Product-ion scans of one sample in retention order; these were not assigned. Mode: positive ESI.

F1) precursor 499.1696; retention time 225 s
499.167 [457], 497.246 [999], 484.257 [247], 479.238 [404], 462.745 [271], 456.269 [352], 455.274 [656], 437.267 [390], 409.270 [319], 393.275 [300], 328.100 [242], 273.224 [380], 230.179 [238], 226.945 [247], 225.135 [238], 223.080 [309], 214.081 [252], 181.092 [271], 161.124 [257], 135.084 [238], 124.076 [247], 90.976 [285]

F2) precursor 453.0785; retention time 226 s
447.203 [779], 439.241 [407], 437.229 [457], 414.263 [711], 413.249 [559], 393.246 [694], 389.118 [999], 336.939 [593], 277.185 [610], 262.010 [898], 256.216 [643], 248.062 [711], 226.954 [982], 219.174 [711], 183.068 [779], 163.143 [593], 135.077 [711], 107.083 [745]

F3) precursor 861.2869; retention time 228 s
763.412 [52], 693.666 [52], 593.477 [59], 500.288 [71], 469.287 [48], 466.261 [53], 453.165 [316], 445.181 [50], 443.307 [45], 440.203 [62], 439.190 [84], 438.193 [316], 437.191 [999], 425.266 [64], 389.267 [47], 359.187 [46], 357.259 [45], 343.214 [46], 317.101 [46], 208.905 [46], 163.110 [56], 151.082 [44]

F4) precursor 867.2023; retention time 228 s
521.251 [42], 455.165 [158], 454.168 [290], 453.166 [999], 439.185 [33], 438.197 [34], 437.192 [119], 426.267 [36]

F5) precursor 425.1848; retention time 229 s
423.264 [159], 407.256 [302], 293.185 [159], 275.238 [340], 273.224 [207], 258.226 [169], 257.221 [439], 255.208 [251], 253.117 [165], 207.107 [220], 203.140 [229], 193.089 [290], 191.072 [178], 188.148 [185], 187.145 [331], 159.125 [162], 154.056 [216], 153.052 [672], 151.038 [999], 149.017 [204], 133.101 [185], 105.071 [162]

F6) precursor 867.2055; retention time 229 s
456.171 [32], 455.163 [117], 454.169 [281], 453.167 [999], 438.222 [49], 437.193 [114], 425.259 [72]

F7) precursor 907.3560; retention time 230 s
905.518 [30], 904.496 [36], 686.364 [31], 484.278 [31], 467.268 [122], 466.263 [334], 465.259 [999], 464.245 [72], 463.241 [168], 438.198 [42], 437.191 [233], 425.262 [48], 395.248 [32], 191.034 [41]

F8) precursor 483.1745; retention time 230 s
481.252 [999], 480.240 [131], 479.271 [79], 479.208 [101], 469.235 [103], 467.279 [79], 465.266 [103], 464.247 [85], 463.249 [157], 453.750 [85], 437.238 [92], 426.285 [97], 425.272 [154], 385.199 [81], 297.209 [95], 288.164 [78], 209.976 [92], 203.065 [81], 191.042 [111], 189.011 [139], 171.115 [87], 107.094 [87]

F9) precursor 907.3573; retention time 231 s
905.503 [30], 467.266 [79], 466.262 [331], 465.260 [999], 464.248 [55], 463.243 [202], 425.267 [49]

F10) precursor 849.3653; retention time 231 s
577.311 [31], 575.310 [45], 438.192 [142], 437.191 [455], 427.275 [60], 426.272 [296], 425.266 [999], 275.234 [64], 274.231 [41], 273.221 [66], 257.223 [117], 207.100 [32], 153.053 [48], 151.036 [69]

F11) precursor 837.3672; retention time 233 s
426.268 [321], 425.266 [999], 424.253 [103], 401.224 [141], 397.264 [88], 395.174 [130], 393.203 [86], 290.069 [172], 275.283 [95], 275.236 [128], 273.218 [97], 269.040 [101], 257.225 [150], 245.221 [97], 241.156 [88], 203.172 [119], 203.070 [92], 197.062 [86], 161.094 [97], 154.058 [90], 153.051 [110], 151.037 [178]

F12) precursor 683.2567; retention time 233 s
680.366 [97], 675.331 [123], 674.877 [176], 674.381 [206], 668.363 [103], 666.870 [97], 665.875 [220], 665.371 [363], 650.866 [95], 516.216 [95], 466.251 [103], 465.261 [418], 463.242 [103], 426.268 [482], 425.268 [999], 354.204 [125], 275.236 [153], 257.265 [97], 257.225 [222], 245.081 [95], 219.101 [95], 175.110 [103]

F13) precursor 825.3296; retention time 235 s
823.821 [89], 821.441 [78], 703.367 [79], 503.255 [101], 497.691 [92], 485.230 [89], 481.243 [78], 468.282 [87], 466.264 [381], 465.258 [999], 464.243 [198], 463.242 [591], 425.269 [107], 387.259 [79], 387.208 [102], 383.215 [87], 371.168 [91], 325.180 [83], 313.211 [122], 297.217 [78], 255.230 [96], 189.011 [284]

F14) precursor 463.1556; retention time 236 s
461.275 [810], 460.278 [677], 443.272 [854], 442.266 [392], 427.272 [651], 425.267 [702], 424.248 [455], 353.175 [354], 313.209 [854], 311.231 [367], 311.196 [519], 297.229 [348], 274.225 [481], 191.023 [500], 190.019 [645], 189.085 [500], 189.013 [999], 188.152 [575], 173.014 [386], 172.009 [379], 169.072 [386], 162.100 [373]

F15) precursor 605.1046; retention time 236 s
543.232 [106], 528.232 [48], 527.227 [92], 526.228 [235], 525.226 [999], 505.246 [60], 504.251 [55], 503.244 [134], 485.241 [70], 424.263 [48], 315.234 [50], 298.219 [65], 297.246 [47], 297.212 [78], 269.004 [55], 257.228 [53], 253.020 [47], 252.000 [47], 250.996 [345], 245.047 [55], 231.030 [78], 229.014 [72]

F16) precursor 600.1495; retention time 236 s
525.224 [233], 505.253 [94], 504.245 [491], 503.244 [999], 485.231 [137], 463.241 [107], 425.261 [73], 424.259 [102], 359.183 [98], 338.134 [74], 271.062 [80], 257.222 [146], 257.047 [76], 253.017 [92], 250.992 [94], 245.187 [92], 231.029 [116], 229.015 [82], 201.090 [68], 175.147 [88], 171.111 [82], 161.038 [75]

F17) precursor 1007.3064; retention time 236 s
826.290 [111], 626.243 [78], 548.277 [76], 504.243 [85], 503.238 [206], 463.237 [75], 429.260 [98], 427.277 [113], 426.269 [284], 425.267 [999], 407.262 [81], 389.239 [73], 360.916 [76], 287.161 [73], 285.141 [73], 275.233 [181], 255.214 [80], 245.118 [85], 207.108 [80], 206.124 [78], 180.073 [75], 153.053 [146]

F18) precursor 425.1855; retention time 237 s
423.251 [253], 411.251 [247], 410.251 [158], 401.223 [233], 387.091 [175], 383.217 [270], 275.236 [215], 275.168 [167], 273.220 [276], 273.155 [250], 269.191 [169], 257.226 [480], 213.130 [178], 205.163 [287], 174.139 [235], 154.056 [356], 153.118 [184], 153.053 [916], 152.040 [284], 151.118 [187], 151.038 [999], 133.098 [169]

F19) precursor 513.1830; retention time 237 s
511.264 [616], 503.236 [458], 477.257 [450], 469.286 [549], 439.252 [416], 438.268 [816], 437.264 [691], 397.186 [516], 393.283 [500], 382.209 [533], 377.176 [458], 321.188 [450], 297.147 [416], 275.240 [450], 273.225 [999], 257.042 [458], 243.104 [491], 188.987 [433], 161.056 [399], 149.054 [433], 135.045 [500], 119.085 [549]

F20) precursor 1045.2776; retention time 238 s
608.218 [59], 607.222 [115], 606.220 [319], 605.217 [999], 525.225 [130], 505.247 [37], 504.244 [70], 503.243 [121], 465.257 [44], 463.243 [71], 460.311 [38], 460.276 [109], 459.269 [142], 441.257 [79], 275.240 [36]

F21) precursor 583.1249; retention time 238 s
562.231 [47], 545.238 [56], 541.186 [48], 505.242 [72], 504.247 [457], 503.242 [999], 495.240 [44], 485.232 [87], 440.951 [48], 275.233 [48], 273.215 [53], 272.209 [44], 271.201 [58], 271.061 [46], 269.045 [56], 257.228 [45], 231.030 [103], 229.015 [119], 201.167 [48], 163.143 [61], 133.098 [63], 95.915 [44]

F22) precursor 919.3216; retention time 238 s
917.514 [129], 483.291 [180], 482.288 [129], 482.254 [131], 481.253 [419], 480.245 [131], 479.237 [520], 478.259 [147], 477.260 [356], 467.270 [132], 466.263 [218], 465.258 [205], 464.245 [291], 463.242 [999], 461.225 [130], 459.271 [270], 441.261 [202], 437.263 [143], 407.246 [304], 406.246 [297], 364.212 [109], 189.010 [138]

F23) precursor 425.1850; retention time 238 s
423.252 [367], 407.260 [314], 383.216 [314], 321.185 [318], 288.921 [270], 275.229 [439], 273.220 [560], 268.997 [265], 258.224 [343], 241.123 [352], 189.088 [347], 167.070 [453], 161.137 [309], 153.056 [999], 151.069 [256], 151.038 [627], 149.127 [256], 137.059 [261], 121.099 [420], 110.104 [265], 109.098 [372], 71.929 [256]

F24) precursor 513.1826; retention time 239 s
511.263 [999], 503.237 [331], 496.272 [296], 493.256 [496], 477.251 [444], 470.259 [307], 467.278 [278], 441.274 [313], 439.248 [266], 438.265 [804], 437.268 [970], 432.982 [378], 429.317 [290], 393.273 [278], 385.722 [272], 350.227 [266], 317.210 [302], 283.133 [284], 250.100 [278], 192.036 [278], 178.169 [284], 149.129 [266]

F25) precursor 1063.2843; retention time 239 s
608.225 [60], 607.219 [105], 606.360 [37], 606.223 [371], 605.219 [999], 600.267 [31], 526.224 [55], 525.224 [62], 481.255 [69], 480.232 [37], 479.239 [55], 478.281 [49], 477.284 [107], 460.263 [33], 459.270 [74], 406.244 [34], 273.228 [35], 257.224 [35]

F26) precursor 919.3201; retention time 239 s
605.230 [139], 503.244 [105], 481.257 [360], 480.239 [161], 479.237 [407], 478.263 [99], 477.256 [162], 467.266 [101], 465.258 [187], 464.243 [167], 463.242 [317], 461.274 [126], 460.270 [301], 459.272 [999], 442.264 [197], 441.263 [500], 423.248 [148], 407.247 [106], 406.242 [165], 377.243 [103], 275.236 [92], 273.220 [150]

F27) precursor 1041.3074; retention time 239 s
607.223 [112], 605.214 [460], 600.268 [90], 505.244 [403], 504.247 [321], 503.243 [999], 481.248 [92], 479.253 [89], 460.272 [226], 459.275 [422], 458.256 [96], 442.258 [213], 441.261 [322], 424.251 [101], 423.251 [171], 395.277 [95], 369.686 [89], 307.145 [112], 276.238 [126], 275.233 [120], 256.210 [115], 239.124 [120]

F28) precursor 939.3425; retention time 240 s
499.270 [39], 484.270 [35], 483.266 [43], 482.256 [280], 481.254 [999], 479.238 [52], 478.286 [80], 477.282 [71], 463.240 [31], 438.269 [103], 437.264 [295], 207.028 [42]

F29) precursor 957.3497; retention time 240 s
955.495 [72], 867.492 [35], 515.294 [39], 504.239 [65], 503.239 [294], 501.273 [76], 500.265 [346], 499.265 [999], 498.289 [34], 498.260 [34], 497.291 [62], 497.241 [60], 483.290 [39], 482.265 [59], 481.256 [138], 459.247 [45], 441.245 [44], 438.271 [49], 437.263 [75]

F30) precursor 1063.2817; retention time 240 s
695.333 [49], 609.202 [46], 607.219 [165], 606.218 [326], 605.887 [48], 605.219 [999], 565.264 [46], 544.343 [52], 526.237 [51], 525.222 [83], 522.224 [52], 503.198 [52], 499.237 [54], 495.271 [44], 489.267 [44], 482.254 [94], 481.255 [44], 479.264 [46], 477.274 [104], 470.261 [46], 467.275 [57], 465.278 [52]

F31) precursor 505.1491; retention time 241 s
503.240 [999], 485.283 [139], 485.228 [139], 467.273 [181], 465.255 [81], 464.240 [140], 463.245 [185], 460.250 [135], 459.248 [247], 421.234 [74], 275.232 [154], 273.222 [97], 258.223 [76], 257.223 [80], 232.006 [80], 231.030 [73], 229.014 [297], 185.130 [83], 185.021 [97], 168.033 [83], 150.134 [82], 121.100 [71]

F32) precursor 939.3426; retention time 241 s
483.261 [65], 482.258 [262], 481.255 [999], 438.266 [99], 437.265 [261]

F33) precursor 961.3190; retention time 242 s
869.513 [69], 729.384 [62], 525.222 [131], 522.292 [58], 508.293 [81], 505.239 [75], 504.240 [360], 503.236 [999], 500.267 [186], 499.263 [374], 485.288 [58], 485.240 [59], 481.249 [182], 467.275 [113], 464.311 [63], 460.253 [106], 459.247 [360], 443.290 [54], 441.242 [97], 437.263 [91], 423.249 [54], 393.286 [60]

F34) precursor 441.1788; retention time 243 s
439.281 [177], 427.244 [175], 426.269 [191], 425.265 [575], 423.252 [999], 407.257 [247], 405.240 [259], 397.272 [261], 395.256 [253], 381.240 [177], 380.264 [207], 379.260 [792], 377.248 [472], 274.230 [213], 273.219 [756], 257.223 [324], 255.211 [190], 203.183 [167], 161.130 [171], 153.052 [687], 137.059 [172], 133.099 [159]

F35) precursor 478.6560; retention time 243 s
469.740 [50], 469.233 [47], 463.247 [43], 461.286 [41], 460.277 [68], 459.270 [134], 442.262 [117], 441.260 [293], 438.265 [272], 437.264 [999], 423.250 [80], 397.274 [85], 379.262 [88], 377.246 [93], 275.233 [43], 273.220 [48], 239.094 [36], 231.140 [55], 213.157 [36], 181.082 [44], 165.122 [42], 141.057 [34]

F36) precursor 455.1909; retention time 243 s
441.262 [999], 423.253 [560], 405.240 [184], 397.270 [124], 395.255 [147], 379.262 [491], 377.242 [110], 315.233 [102], 287.196 [103], 275.242 [87], 273.218 [282], 245.187 [83], 191.143 [92], 187.144 [83], 173.130 [82], 171.115 [85], 157.099 [82], 153.052 [114], 149.024 [90], 147.113 [91], 123.042 [113], 109.099 [87]

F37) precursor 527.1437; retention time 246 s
525.280 [999], 484.272 [380], 483.208 [358], 481.281 [455], 466.263 [589], 465.257 [678], 456.767 [522], 449.258 [462], 447.245 [775], 437.315 [485], 425.229 [514], 423.298 [350], 321.174 [373], 251.029 [537], 249.113 [358], 247.132 [455], 209.014 [365], 201.034 [388], 198.063 [365], 191.146 [358], 189.014 [350], 163.115 [365]

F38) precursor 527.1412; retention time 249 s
525.287 [232], 525.222 [179], 490.225 [197], 489.217 [241], 467.239 [477], 449.255 [195], 448.247 [395], 447.246 [999], 425.264 [320], 407.268 [154], 290.265 [139], 275.236 [370], 273.223 [200], 258.235 [175], 257.224 [404], 219.113 [139], 185.126 [163], 167.070 [148], 154.056 [159], 153.051 [195], 151.037 [247], 105.063 [134]

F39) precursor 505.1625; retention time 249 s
503.300 [136], 503.291 [114], 503.241 [235], 485.239 [152], 468.242 [298], 467.238 [999], 466.257 [56], 463.239 [130], 439.256 [67], 427.276 [62], 426.271 [284], 425.269 [555], 423.251 [63], 388.714 [72], 297.217 [137], 275.237 [109], 256.213 [74], 229.015 [63], 193.006 [147], 153.052 [56], 151.041 [172], 149.132 [67]

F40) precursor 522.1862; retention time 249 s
505.260 [132], 487.255 [128], 482.258 [173], 481.251 [467], 479.240 [166], 467.241 [140], 463.238 [158], 447.256 [137], 426.273 [166], 425.267 [999], 383.247 [160], 275.236 [151], 274.226 [148], 258.232 [137], 233.114 [143], 231.030 [158], 207.027 [151], 187.149 [148], 181.084 [160], 179.070 [130], 153.055 [277], 151.038 [209]

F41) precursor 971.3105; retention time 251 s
945.466 [31], 812.847 [40], 530.250 [48], 529.247 [82], 529.170 [32], 528.245 [170], 527.242 [999], 523.306 [50], 513.267 [34], 499.293 [47], 497.293 [33], 495.262 [57], 481.263 [31], 468.237 [40], 467.235 [70], 448.247 [84], 447.248 [147], 426.283 [41], 425.266 [83], 324.173 [32]

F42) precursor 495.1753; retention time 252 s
493.290 [220], 481.290 [625], 472.261 [220], 462.223 [229], 452.284 [555], 451.279 [999], 433.268 [220], 433.056 [229], 428.303 [220], 426.259 [224], 425.196 [282], 408.218 [264], 395.183 [220], 375.243 [260], 375.201 [220], 345.241 [229], 294.720 [299], 232.021 [295], 189.161 [260], 189.094 [229], 175.068 [251], 151.074 [268]

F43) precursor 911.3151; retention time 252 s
894.478 [58], 879.780 [59], 527.246 [65], 485.251 [77], 481.250 [150], 468.240 [320], 467.238 [999], 466.863 [61], 466.330 [68], 466.270 [77], 465.256 [154], 463.241 [81], 454.304 [63], 445.252 [58], 425.265 [59], 423.241 [72], 412.232 [59], 395.255 [178], 303.159 [79], 298.221 [61], 193.008 [307], 187.151 [68]

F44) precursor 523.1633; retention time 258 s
521.243 [125], 503.244 [138], 499.257 [116], 493.264 [88], 483.258 [162], 482.263 [313], 481.251 [999], 480.261 [135], 458.339 [79], 447.250 [131], 428.251 [89], 346.137 [103], 341.157 [83], 341.131 [79], 331.850 [99], 318.872 [91], 304.155 [94], 252.052 [79], 233.132 [89], 193.088 [86], 165.137 [88], 109.100 [91]

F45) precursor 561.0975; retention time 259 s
555.242 [325], 523.267 [356], 519.247 [293], 484.200 [363], 483.283 [318], 482.254 [484], 481.214 [369], 475.307 [331], 465.265 [401], 459.233 [617], 439.946 [312], 320.872 [325], 275.235 [305], 254.065 [286], 245.040 [318], 243.064 [318], 241.200 [369], 239.060 [299], 214.102 [344], 201.023 [337], 185.000 [999], 145.097 [293]

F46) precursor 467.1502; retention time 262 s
465.330 [158], 465.257 [999], 464.246 [354], 422.681 [171], 420.262 [174], 414.271 [242], 413.266 [556], 411.118 [192], 395.376 [168], 395.256 [410], 333.242 [161], 332.948 [177], 332.905 [149], 332.857 [158], 284.126 [168], 273.228 [180], 231.098 [158], 201.099 [158], 193.010 [177], 177.164 [149], 177.124 [146], 158.110 [149]

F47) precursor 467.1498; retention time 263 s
465.257 [999], 453.262 [127], 452.272 [134], 439.156 [129], 437.283 [147], 435.287 [137], 427.250 [214], 425.260 [132], 420.992 [134], 413.258 [330], 405.235 [261], 396.257 [281], 395.256 [390], 385.722 [122], 332.248 [134], 298.218 [149], 253.051 [132], 248.968 [124], 245.150 [124], 193.088 [134], 191.102 [122], 149.042 [149]

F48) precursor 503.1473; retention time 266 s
500.300 [205], 487.308 [304], 486.233 [304], 485.235 [248], 465.258 [330], 464.247 [199], 463.246 [999], 462.230 [529], 461.226 [757], 455.286 [202], 427.246 [257], 289.212 [231], 283.060 [231], 257.053 [269], 230.013 [251], 229.013 [590], 192.080 [216], 187.147 [248], 185.131 [313], 173.019 [321], 171.112 [219], 153.053 [342]

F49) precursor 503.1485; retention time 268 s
488.317 [62], 487.304 [66], 485.235 [173], 479.240 [87], 464.246 [69], 463.243 [383], 462.233 [297], 461.227 [999], 441.261 [112], 424.252 [68], 423.248 [82], 311.196 [68], 285.228 [59], 275.235 [85], 271.060 [60], 257.224 [110], 255.031 [55], 231.033 [69], 229.015 [219], 185.130 [87], 178.060 [80], 173.019 [58]

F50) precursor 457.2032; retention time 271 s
455.280 [362], 441.263 [612], 440.255 [336], 439.285 [319], 439.243 [999], 427.277 [267], 426.275 [633], 423.244 [340], 421.243 [301], 407.258 [271], 377.254 [280], 311.197 [293], 274.224 [362], 273.220 [504], 255.214 [336], 191.101 [370], 173.020 [344], 167.100 [267], 163.111 [289], 161.128 [349], 159.115 [301], 121.100 [400]

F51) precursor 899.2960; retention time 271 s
705.640 [88], 543.272 [70], 534.266 [72], 479.246 [95], 471.211 [75], 466.309 [75], 465.251 [122], 464.251 [104], 463.242 [150], 462.229 [482], 461.228 [999], 425.274 [83], 407.290 [68], 393.171 [85], 377.226 [72], 331.023 [73], 311.195 [272], 300.866 [90], 288.918 [68], 229.202 [95], 189.034 [103], 175.028 [67]

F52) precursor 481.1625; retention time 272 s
479.273 [999], 465.807 [342], 461.300 [355], 461.219 [483], 451.237 [284], 448.277 [348], 447.258 [271], 443.282 [335], 395.223 [284], 377.179 [277], 351.189 [322], 319.226 [277], 316.258 [277], 313.180 [277], 263.056 [271], 233.153 [316], 225.136 [322], 209.011 [335], 207.946 [271], 126.093 [264], 119.085 [348], 109.100 [309]

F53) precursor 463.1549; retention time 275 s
461.278 [94], 461.229 [999], 460.280 [44], 447.244 [45], 443.280 [39], 442.307 [50], 442.266 [72], 440.663 [41], 428.284 [124], 427.280 [347], 426.270 [57], 408.259 [39], 401.226 [42], 395.250 [41], 312.210 [48], 311.201 [48], 300.166 [42], 197.058 [65], 194.087 [40], 180.140 [38], 175.035 [53], 173.019 [127]

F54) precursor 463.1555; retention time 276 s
461.280 [171], 461.228 [999], 460.276 [183], 428.281 [207], 427.280 [477], 400.019 [72], 398.087 [88], 349.230 [71], 311.193 [151], 280.104 [71], 273.218 [109], 243.144 [91], 213.049 [69], 201.164 [72], 190.025 [131], 189.130 [69], 189.099 [71], 187.145 [76], 173.059 [71], 173.020 [200], 152.045 [85], 121.106 [86]

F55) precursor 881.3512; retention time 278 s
465.240 [102], 463.243 [143], 443.269 [89], 442.265 [221], 441.264 [999], 439.236 [85], 437.181 [72], 424.263 [92], 423.252 [190], 329.190 [65], 317.204 [67], 279.156 [69], 275.235 [348], 274.224 [119], 273.219 [218], 256.213 [95], 246.204 [80], 221.099 [63], 209.086 [69], 191.138 [63], 167.034 [154], 137.099 [77]

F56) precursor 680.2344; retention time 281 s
641.364 [298], 515.227 [701], 499.233 [391], 498.223 [432], 497.221 [631], 480.209 [409], 479.210 [719], 464.246 [350], 463.243 [999], 460.737 [736], 460.232 [391], 442.268 [520], 441.262 [473], 328.086 [315], 323.109 [327], 276.242 [473], 274.226 [304], 273.218 [345], 257.229 [567], 220.180 [315], 194.026 [386], 149.135 [350]

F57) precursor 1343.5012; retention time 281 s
905.502 [63], 904.502 [156], 903.500 [264], 681.369 [43], 680.360 [61], 465.250 [32], 464.247 [294], 463.244 [999], 441.254 [44]

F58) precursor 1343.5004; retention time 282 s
905.502 [65], 904.504 [218], 903.501 [324], 680.356 [59], 465.249 [58], 464.250 [213], 463.244 [999], 460.228 [33]

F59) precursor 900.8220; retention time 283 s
465.254 [43], 464.245 [315], 463.244 [999]

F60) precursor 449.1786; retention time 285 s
447.249 [999], 430.272 [195], 429.265 [432], 412.257 [108], 411.250 [208], 384.254 [108], 328.223 [123], 327.225 [136], 275.224 [173], 274.223 [194], 273.220 [733], 271.198 [147], 263.117 [106], 201.161 [169], 183.064 [115], 178.130 [106], 177.125 [151], 173.137 [136], 173.018 [475], 161.129 [115], 150.139 [132], 149.133 [102]

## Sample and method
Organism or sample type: Cyanobacteria
Acquired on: maXis
Study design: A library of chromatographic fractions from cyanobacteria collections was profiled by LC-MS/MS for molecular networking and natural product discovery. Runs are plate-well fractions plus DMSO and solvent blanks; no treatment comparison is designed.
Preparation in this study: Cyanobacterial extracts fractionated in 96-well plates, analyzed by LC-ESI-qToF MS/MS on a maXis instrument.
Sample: method: LC-ESI-qToF MS/MS, maXis
Dataset: Cyanobacteria
